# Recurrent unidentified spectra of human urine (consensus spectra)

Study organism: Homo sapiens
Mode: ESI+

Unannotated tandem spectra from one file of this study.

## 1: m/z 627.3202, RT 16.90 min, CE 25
74.0984:3 133.9547:2 169.8849:3 192.0371:2 328.1773:3 342.9369:2 362.3351:3 386.1703:3 404.4672:2 627.3195:100

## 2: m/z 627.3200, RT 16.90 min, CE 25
80.0766:1 175.0047:1 301.8896:1 423.7274:1 468.4173:1 487.0843:1 494.0795:1 522.9727:1 580.6405:1 627.3192:100

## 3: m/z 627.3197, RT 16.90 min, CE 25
170.0020:5 171.0807:7 224.7475:4 252.0670:4 253.8771:4 267.9215:3 446.9850:3 487.0820:15 550.2712:3 627.3184:100

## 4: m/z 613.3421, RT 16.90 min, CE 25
99.8592:2 115.0714:1 134.8730:1 171.0804:3 174.1465:2 186.8773:2 285.3409:1 325.3503:2 391.1826:2 613.3418:100

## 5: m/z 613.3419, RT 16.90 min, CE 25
156.9023:1 179.0398:1 309.3811:1 323.1616:1 412.2998:1 441.7996:1 455.1947:2 550.6234:1 573.2280:1 613.3416:100

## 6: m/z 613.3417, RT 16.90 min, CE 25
157.8505:1 173.1886:1 184.1964:1 266.9036:1 289.8676:1 317.1889:1 455.1972:1 459.2247:1 496.5857:1 613.3412:100

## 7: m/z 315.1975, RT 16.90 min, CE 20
187.1122:41 212.0246:7 232.9284:7 233.8891:10 250.9017:15 251.8992:41 269.1906:24 269.9095:19 309.9013:8 315.1960:100

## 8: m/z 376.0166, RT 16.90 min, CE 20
171.0807:9 172.0836:6 307.0488:5 325.0047:4 334.9900:24 353.0005:100 371.0110:78

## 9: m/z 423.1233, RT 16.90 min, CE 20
223.0959:7 247.0938:15 251.8989:5 265.1086:5 291.1704:6 376.9429:10 382.0941:50 399.9599:11 400.1048:100 423.1280:17

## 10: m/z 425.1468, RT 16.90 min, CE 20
211.0638:8 237.0437:20 245.0699:13 249.1111:16 249.1463:19 255.0543:50 273.0647:7 383.9925:8 402.0046:8 425.1481:100

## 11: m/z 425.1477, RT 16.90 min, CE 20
159.1176:5 211.0646:10 237.0442:24 245.0702:13 249.1119:8 249.1468:12 255.0546:67 273.0649:6 360.9692:6 425.1486:100

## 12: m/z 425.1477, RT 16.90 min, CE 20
178.2270:6 211.0641:10 237.0432:21 245.0697:16 249.1116:23 249.1465:16 255.0543:71 263.0802:5 273.0648:8 425.1473:100

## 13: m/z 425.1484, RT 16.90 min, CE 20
178.2265:8 211.0645:6 237.0439:20 245.0697:16 249.1113:16 249.1462:16 255.0543:66 273.0644:7 407.1376:5 425.1487:100

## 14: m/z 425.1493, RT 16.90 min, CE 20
178.2278:8 211.0638:8 237.0435:20 245.0701:12 249.1113:17 249.1466:16 255.0542:63 273.0647:6 402.0034:10 425.1477:100

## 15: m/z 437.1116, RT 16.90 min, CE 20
279.0905:10 280.0934:15 298.1047:5 303.0900:9 304.0936:34 322.0604:8 322.1046:12 377.0904:15 378.0941:100 390.0924:6

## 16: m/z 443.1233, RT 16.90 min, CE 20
118.9716:20 178.9931:41 211.0264:32 221.0034:14 245.0698:18 255.0163:23 267.0971:99 285.1010:14 425.1177:20 443.1271:100

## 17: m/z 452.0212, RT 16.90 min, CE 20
304.0255:6 330.9627:18 331.0381:16 347.0320:100 349.0478:17 365.0427:35 410.9937:25 429.0049:18

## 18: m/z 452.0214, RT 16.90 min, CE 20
275.1622:5 304.0269:5 330.9631:9 331.0379:17 347.0325:100 349.0468:17 365.0432:25 410.9941:24 429.0042:17

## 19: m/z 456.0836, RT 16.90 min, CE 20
211.0943:26 236.0606:12 254.0710:28 264.0190:76 282.0297:26 322.0611:100 323.0716:32 352.0713:28 396.0609:20 415.1630:12

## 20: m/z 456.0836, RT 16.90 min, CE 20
211.0945:100 212.0978:12 254.0718:17 264.0198:36 282.0304:11 286.0230:17 322.0617:51 323.0715:20 396.0630:14 415.1645:13

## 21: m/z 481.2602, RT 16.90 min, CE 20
83.8996:2 145.0946:2 152.1837:2 180.1026:9 192.9655:2 215.2239:2 305.1871:3 311.0782:2 356.1340:12 481.2629:100

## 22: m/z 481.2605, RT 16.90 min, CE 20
76.9590:2 141.0147:3 218.1322:3 305.1573:4 361.1118:3 406.8366:3 414.7513:3 425.3861:3 463.1215:11 481.2628:100

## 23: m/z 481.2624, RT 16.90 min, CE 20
61.9888:3 180.1010:3 269.0725:2 305.0997:3 305.1863:3 353.1770:3 450.2826:3 463.1215:5 475.0167:2 481.2624:100

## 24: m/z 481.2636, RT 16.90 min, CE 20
133.0742:3 180.1025:3 213.1427:3 305.1878:3 311.0779:3 320.1745:3 356.1347:7 373.1890:3 425.6951:3 481.2631:100

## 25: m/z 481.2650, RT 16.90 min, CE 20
178.2264:5 206.1147:3 305.1003:4 305.1865:3 308.8544:3 344.2612:3 356.1333:5 434.8655:4 463.1218:3 481.2625:100

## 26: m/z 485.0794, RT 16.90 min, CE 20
176.0706:16 207.0542:5 245.0695:14 269.0007:5 307.1151:7 308.1188:9 309.1202:9 405.1222:86 421.1159:10 485.0789:100

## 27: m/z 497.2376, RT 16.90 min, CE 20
76.0873:3 83.0348:3 135.0410:4 178.2285:9 244.3025:3 261.2379:3 309.6788:3 377.0916:12 421.2970:3 497.2370:100

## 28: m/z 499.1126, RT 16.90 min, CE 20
323.0845:7 323.1833:5 341.0911:100 364.1068:11

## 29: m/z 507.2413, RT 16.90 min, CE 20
173.0782:9 178.2134:6 331.1146:19 331.2094:100 331.2323:8 404.4338:5 417.1205:5 427.1044:5 427.1603:10 507.2408:82

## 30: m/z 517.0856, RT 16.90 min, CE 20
178.2253:8 229.0004:8 297.0622:4 323.0594:5 339.0373:19 341.0529:100 341.1930:5 359.0630:5 431.0836:4 517.0864:8
